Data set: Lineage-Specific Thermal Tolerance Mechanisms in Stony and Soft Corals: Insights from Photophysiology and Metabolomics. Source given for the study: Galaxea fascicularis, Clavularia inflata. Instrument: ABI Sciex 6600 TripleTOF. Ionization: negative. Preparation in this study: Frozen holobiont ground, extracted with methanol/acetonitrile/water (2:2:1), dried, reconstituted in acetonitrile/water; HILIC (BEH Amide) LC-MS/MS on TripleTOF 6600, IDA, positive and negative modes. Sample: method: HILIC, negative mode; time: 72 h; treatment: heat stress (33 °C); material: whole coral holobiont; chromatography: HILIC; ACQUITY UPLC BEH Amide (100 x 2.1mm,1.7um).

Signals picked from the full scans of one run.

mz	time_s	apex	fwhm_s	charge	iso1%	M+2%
116.928	1	6.7e4	24	-	-	-
76.970	4	4.3e4	23	-	-	-
248.973	8	1.7e6	23	-	-	-
255.231	20	3.6e4	24	-	-	-
421.976	21	4.5e4	3	-	-	-
436.961	21	2.3e5	4	2	29	-
374.970	21	2.0e5	4	2	26	-
373.971	21	1.9e5	4	2	25	-
437.960	21	1.9e5	4	2	28	-
391.950	21	1.7e5	4	2	27	-
435.963	21	1.6e5	4	2	30	-
408.930	21	1.6e5	4	-	-	-
390.950	21	1.5e5	4	2	26	-
409.929	21	1.3e5	4	2	25	-
419.980	21	1.2e5	4	2	29	-
392.948	21	1.2e5	4	2	25	-
375.968	21	1.2e5	4	2	24	-
407.932	21	1.2e5	4	2	26	-
418.981	21	1.1e5	4	2	30	-
403.000	21	1.0e5	4	2	30	-
438.958	21	1.0e5	3	-	-	-
402.001	21	8.9e4	4	2	30	-
420.978	21	8.5e4	4	2	29	-
372.972	21	7.5e4	4	-	-	-
410.927	21	7.2e4	4	-	-	-
389.951	21	6.1e4	4	-	-	-
403.998	21	6.1e4	4	2	28	-
393.946	21	5.6e4	4	-	-	-
417.980	21	5.4e4	3	2	29	-
434.963	21	5.2e4	3	2	29	-
282.068	21	5.0e4	3	2	21	-
406.933	21	4.3e4	3	-	-	-
376.967	21	4.3e4	4	1	18	-
283.068	21	4.1e4	3	2	19	-
409.431	21	3.9e4	4	-	-	-
401.002	21	3.7e4	3	2	28	-
439.956	21	3.4e4	3	-	-	-
345.973	21	3.1e4	3	-	-	-
411.924	21	2.8e4	3	2	27	-
254.108	22	2.9e5	4	2	27	-
